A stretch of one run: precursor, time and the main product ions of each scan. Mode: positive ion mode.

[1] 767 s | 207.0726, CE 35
# m/z (Th),Relative
52.0559,90
54.0783,84
58.9859,95
100.0246,270
118.0351,244
120.0144,128
121.0479,102
143.0301,999
161.0405,277
166.0460,279
173.1970,114
175.9273,100
180.9604,119
195.1261,111
198.9708,243

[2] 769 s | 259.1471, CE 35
# m/z (Th),Relative
53.9296,58
57.9083,57
104.0730,54
135.9608,66
167.0862,67
184.0839,92
194.9503,88
209.9682,87
212.9627,142
212.9760,999
218.0162,215
218.0288,137
231.1744,92
235.9918,836
241.1590,64
244.1051,107

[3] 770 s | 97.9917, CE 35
# m/z (Th),Relative
56.9655,999

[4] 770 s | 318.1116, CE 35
# m/z (Th),Relative
192.0876,47
201.0069,56
219.0171,98
220.0822,98
230.0332,121
234.0280,38
248.0434,431
254.0331,224
268.0488,79
270.0640,225
272.0437,149
272.0796,173
277.0854,39
286.0591,58
288.0742,150
290.0903,757
293.0810,35
295.0958,718
313.1062,999
318.1118,159

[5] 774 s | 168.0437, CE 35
# m/z (Th),Relative
84.0119,56
101.0256,42
102.0223,828
104.0016,47
120.0327,612
122.0119,343
125.0378,76
127.0172,37
140.0039,47
140.0223,174
140.0343,39
143.0485,58
145.0277,999
163.0200,109
163.0382,361
168.0435,142

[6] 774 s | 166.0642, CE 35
# m/z (Th),Relative
82.0144,175
84.0119,90
100.0247,823
102.0223,709
118.0351,483
120.0144,319
120.0326,521
123.0404,34
125.0197,43
125.0380,64
138.0247,103
138.0430,52
141.0504,32
143.0301,999
161.0407,302
161.0587,51

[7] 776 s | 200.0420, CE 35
# m/z (Th),Relative
69.9898,105
76.0947,100
100.9245,95
101.0628,102
113.1075,225
123.9562,102
132.9656,185
134.9988,117
135.9919,102
135.9996,616
150.9763,470
152.9738,313
153.0089,132
153.8294,94
154.0101,679
159.0159,579
168.9868,147
170.8190,96
170.9857,99
176.9917,120
177.0262,999
194.9865,756

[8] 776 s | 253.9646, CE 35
# m/z (Th),Relative
58.9347,33
84.9103,32
136.9836,41
161.8931,34
212.9381,779
230.9486,999
248.9465,426
253.9645,162

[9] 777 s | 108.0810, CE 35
# m/z (Th),Relative
53.5629,14
61.4708,15
78.8054,17
78.8435,16
82.9060,16
86.3839,15
91.6117,15
95.4505,14
108.0811,999

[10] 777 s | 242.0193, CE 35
# m/z (Th),Relative
63.9245,46
66.9411,48
99.0042,50
104.0894,52
111.0095,50
151.9774,76
172.1162,74
174.9560,77
174.9928,57
194.9871,107
195.9608,63
195.9876,999
210.9642,121
212.9978,210
213.9204,54
213.9734,53
213.9982,940
218.0028,74
218.9663,470
219.0036,554
226.9052,61
237.0139,419
242.0197,107

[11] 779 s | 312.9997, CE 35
# m/z (Th),Relative
51.0674,112
91.0547,999
96.0730,116
134.9989,311
149.0235,419
153.0094,385
158.0148,712
172.2136,110
176.0252,888
181.0310,305
199.0413,398
217.0276,522
217.0405,189
239.1379,162
261.7726,117
271.9305,226
286.9062,422
289.9254,225
289.9404,361
289.9642,184
304.9167,420
307.9375,279

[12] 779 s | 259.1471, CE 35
# m/z (Th),Relative
84.0813,125
84.8906,65
158.8314,93
209.9676,98
212.9612,232
212.9761,999
213.9777,74
217.1586,148
217.9012,430
235.9918,914
244.1056,145

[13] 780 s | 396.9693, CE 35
# m/z (Th),Relative
68.0254,233
76.0345,247
96.9750,252
188.8745,253
192.9896,999
207.0899,266
211.0004,540
212.1906,283
216.0053,908
226.8990,245
234.0163,593
280.9027,332
295.6902,263
326.8849,511
357.9312,297
370.8976,395

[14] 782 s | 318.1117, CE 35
# m/z (Th),Relative
128.0558,47
192.0876,36
201.0065,60
219.0172,83
219.8295,47
220.0825,40
230.0325,116
248.0434,424
254.0328,264
268.0486,99
270.0640,197
272.0436,127
272.0796,157
286.0594,45
288.0750,188
290.0903,795
293.0800,44
295.0957,730
313.1062,999
318.1114,170

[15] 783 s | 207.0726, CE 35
# m/z (Th),Relative
70.9270,105
100.0248,127
118.0351,206
143.0300,999
161.0402,265
166.0461,153
187.1342,124
198.9711,270

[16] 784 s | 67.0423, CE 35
# m/z (Th),Relative
52.6578,418
57.0266,481
58.0116,449
60.2658,504
61.2192,500
67.0423,999

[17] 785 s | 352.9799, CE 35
# m/z (Th),Relative
190.1534,120
192.9892,999
211.0001,736
216.0050,835
234.0157,713
239.0213,416
256.1567,165
326.8850,226

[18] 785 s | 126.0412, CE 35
# m/z (Th),Relative
84.9276,183
85.0515,186
101.0253,955
102.0222,999
103.0196,152
103.0255,909
119.0359,476
120.0145,156
120.0327,795
121.0153,589
121.0357,724

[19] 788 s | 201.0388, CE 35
# m/z (Th),Relative
75.9140,106
81.8760,98
117.8589,103
118.9530,102
136.9587,400
136.9962,538
139.0155,386
152.9741,110
154.9625,138
154.9691,778
155.0004,113
155.0069,720
160.0122,618
172.9726,172
172.9800,130
176.0248,166
177.9850,254
178.0144,222
178.0229,999
195.9880,269
196.0125,226
201.0385,134

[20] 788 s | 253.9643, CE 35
# m/z (Th),Relative
123.8406,42
212.9381,915
220.1983,103
220.2097,38
230.9485,999
248.9465,616
253.9647,244

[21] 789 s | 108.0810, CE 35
# m/z (Th),Relative
57.8980,15
94.9481,20
108.0811,999

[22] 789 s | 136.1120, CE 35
# m/z (Th),Relative
121.0887,19
136.1120,999

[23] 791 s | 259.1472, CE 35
# m/z (Th),Relative
51.9899,74
135.8647,74
184.0837,96
191.9564,93
209.9678,117
210.9639,101
212.9608,178
212.9760,925
218.9450,262
235.9918,999

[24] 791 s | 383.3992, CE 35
# m/z (Th),Relative
58.9789,69
78.8722,90
133.1414,74
185.9055,76
193.1337,81
198.8273,81
214.2619,999
222.0736,72
248.9478,106
266.9569,365
267.9576,158
274.9247,81
282.9351,109
289.9731,115
290.9245,181
308.9355,198
371.2085,79

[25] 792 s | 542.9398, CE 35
# m/z (Th),Relative
105.8699,100
149.0935,109
173.8052,125
216.0602,999
250.9802,183
291.9601,251

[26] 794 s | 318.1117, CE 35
# m/z (Th),Relative
201.0069,67
219.0169,109
220.0828,31
230.0330,123
236.0226,31
248.0435,437
254.0328,263
268.0489,74
270.0642,188
271.0606,36
272.0434,188
272.0799,175
286.0589,64
288.0745,190
290.0902,759
295.0958,713
313.1062,999
318.1112,163

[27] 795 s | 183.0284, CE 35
# m/z (Th),Relative
110.0716,92
118.9860,42
135.9998,37
136.9964,797
154.0102,46
155.0068,999
160.0123,342
166.1337,41
178.0228,503
183.0282,41

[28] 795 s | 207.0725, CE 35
# m/z (Th),Relative
86.1136,128
100.0247,279
118.0353,295
140.8610,109
143.0301,999
159.0291,135
161.0407,314
166.0459,146
198.9709,360
202.0139,167

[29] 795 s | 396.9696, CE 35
# m/z (Th),Relative
50.0658,122
78.9356,138
192.9895,389
210.9996,219
214.1133,999
214.1264,692
216.0056,349
234.0152,150
263.3250,124
312.8837,120
313.7467,139
326.8856,122
329.9074,256
344.8847,160

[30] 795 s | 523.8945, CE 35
# m/z (Th),Relative
64.0017,158
85.0347,175
200.0733,190
231.2825,195
267.1069,190
271.7573,232
272.9626,999
297.9404,195
301.9792,268
314.2329,183
331.9091,199
407.4949,181

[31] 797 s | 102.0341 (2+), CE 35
# m/z (Th),Relative
51.8849,32
56.9656,456
58.0658,70
59.0611,48
59.4353,31
60.9584,999
66.2686,33
67.5106,151
68.6785,32
68.9970,34
70.0134,49
72.0814,42
72.6652,32
73.0103,42
74.0607,235
74.0971,182
76.5158,118
79.0184,507
88.0236,312
90.5265,67
97.0081,48
99.5315,58
112.8667,36
116.4998,35
122.6347,37
150.0020,32
156.3192,32
158.8331,49

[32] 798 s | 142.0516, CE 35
# m/z (Th),Relative
62.0573,77
71.8891,77
72.0128,84
83.0981,73
96.0530,156
101.0255,98
113.1389,80
136.9964,999

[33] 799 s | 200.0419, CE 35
# m/z (Th),Relative
102.0551,198
132.9661,227
134.0123,125
134.9989,182
135.9997,742
150.9763,428
152.9738,361
153.0099,193
154.0101,793
159.0087,112
159.0155,644
168.9870,116
177.0266,999
194.9868,682
200.0432,136

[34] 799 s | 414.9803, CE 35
# m/z (Th),Relative
55.0229,262
67.9486,287
119.0855,999
134.8459,337
137.9543,301
187.1102,288
251.9801,892
272.0773,370
274.9977,408
344.8836,427
364.9054,322
380.0020,326

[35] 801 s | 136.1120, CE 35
# m/z (Th),Relative
121.0888,17
136.1120,999

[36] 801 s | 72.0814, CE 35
# m/z (Th),Relative
55.0550,134
56.0503,6
57.0581,50
72.0815,999

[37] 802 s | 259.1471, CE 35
# m/z (Th),Relative
71.9687,100
129.1653,78
132.1213,86
189.1637,91
194.9496,102
194.9661,82
209.9677,223
210.9357,77
211.9657,80
212.9609,209
212.9762,999
217.1584,90
217.8147,81
233.7327,79
234.0839,79
235.9920,958
239.8739,82
254.2685,101

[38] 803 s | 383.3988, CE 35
# m/z (Th),Relative
103.9882,69
177.1159,71
177.1539,84
193.1331,152
213.9681,72
214.2327,999
248.9465,160
249.8801,83
251.2684,71
266.9563,324
267.9579,108
272.9293,95
289.9725,80
290.9237,191
301.9990,174
308.9348,187
380.1377,115

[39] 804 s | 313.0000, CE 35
# m/z (Th),Relative
61.0450,103
91.0547,999
134.9991,407
149.0235,207
150.0132,125
153.0096,424
158.0148,692
176.0254,802
181.0311,275
199.0414,266
217.9041,433
271.9293,226
286.9063,376
289.9402,463
304.9166,346
307.9382,348

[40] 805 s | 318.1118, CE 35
# m/z (Th),Relative
201.0067,68
214.8658,219
219.0169,108
230.0328,116
248.0436,442
254.0331,251
268.0489,82
270.0643,221
272.0434,167
272.0792,150
277.0486,36
277.0855,36
286.0594,44
288.0748,178
290.0904,761
293.0789,34
295.0959,713
313.1064,999
318.1126,162

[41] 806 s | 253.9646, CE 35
# m/z (Th),Relative
212.9381,862
228.0482,34
230.9486,999
248.9467,409
253.9646,148

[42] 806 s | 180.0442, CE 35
# m/z (Th),Relative
116.9885,56
134.9988,922
153.0093,999
158.0148,352
176.0253,510

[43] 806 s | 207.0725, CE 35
# m/z (Th),Relative
63.0231,122
72.8998,130
100.0247,265
118.0350,277
120.0145,227
132.1635,134
143.0303,999
161.0408,294
166.0466,182
198.9710,458

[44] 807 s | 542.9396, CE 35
# m/z (Th),Relative
60.0526,479
110.9700,615
250.9801,689
261.0977,621
291.9612,999
419.1074,634

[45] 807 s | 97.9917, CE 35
# m/z (Th),Relative
56.9655,999

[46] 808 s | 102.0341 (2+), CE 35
# m/z (Th),Relative
51.0487,36
56.0502,34
56.9655,552
58.0659,90
58.2819,34
58.7348,34
59.0611,72
60.9584,999
67.5106,160
70.0132,57
72.0815,42
72.1880,38
74.0607,262
74.0971,230
75.3617,40
76.5158,123
79.0184,517
86.7212,35
88.0236,334
90.5264,57
97.0081,45
97.0287,46
99.5313,44
123.6554,44
124.1873,43
128.2919,35
158.7951,39
203.7583,36

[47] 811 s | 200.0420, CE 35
# m/z (Th),Relative
54.9019,126
65.0217,126
102.0554,266
114.8905,153
132.9657,260
132.9910,150
134.0123,166
134.9634,181
135.9998,796
146.8143,146
150.9763,547
152.9736,319
154.0100,784
159.0155,530
170.9845,150
176.9513,243
177.0262,886
194.9864,999

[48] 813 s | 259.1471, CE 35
# m/z (Th),Relative
113.0266,77
118.0748,67
134.1721,86
209.9683,189
212.9610,272
212.9762,833
212.9875,150
217.1587,121
235.9779,131
235.9918,999

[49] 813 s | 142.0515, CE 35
# m/z (Th),Relative
72.0925,112
96.0531,205
118.9860,107
136.9964,999
137.0016,132

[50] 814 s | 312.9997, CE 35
# m/z (Th),Relative
91.0548,999
99.0179,113
124.1193,114
134.9989,320
149.0232,397
153.0094,391
158.0148,638
176.0253,735
181.0309,216
193.1333,138
196.9839,130
199.0412,377
219.9886,379
220.0000,163
227.9097,114
231.1915,121
286.9059,366
289.9401,366
291.3164,115
293.3460,115
304.9166,445
307.9372,304

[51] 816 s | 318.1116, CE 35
# m/z (Th),Relative
128.0557,31
146.0664,33
201.0065,80
219.0174,98
230.0329,96
248.0436,466
254.0332,225
268.0487,70
270.0642,185
272.0438,141
272.0798,149
277.0850,35
286.0589,34
288.0747,140
290.0904,684
293.0798,36
295.0957,666
313.1064,999
318.1117,138

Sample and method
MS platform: Q Exactive
Sample: time: 0 hours; method: HILIC positive mode DDA; material: marine particulate matter on filter; setting: Puget Sound seawater, 8 m depth, summer; latitude and longitude as deposited: 48.15 N, 123.01 W; treatment: unamended control (no labelled homarine)
Study: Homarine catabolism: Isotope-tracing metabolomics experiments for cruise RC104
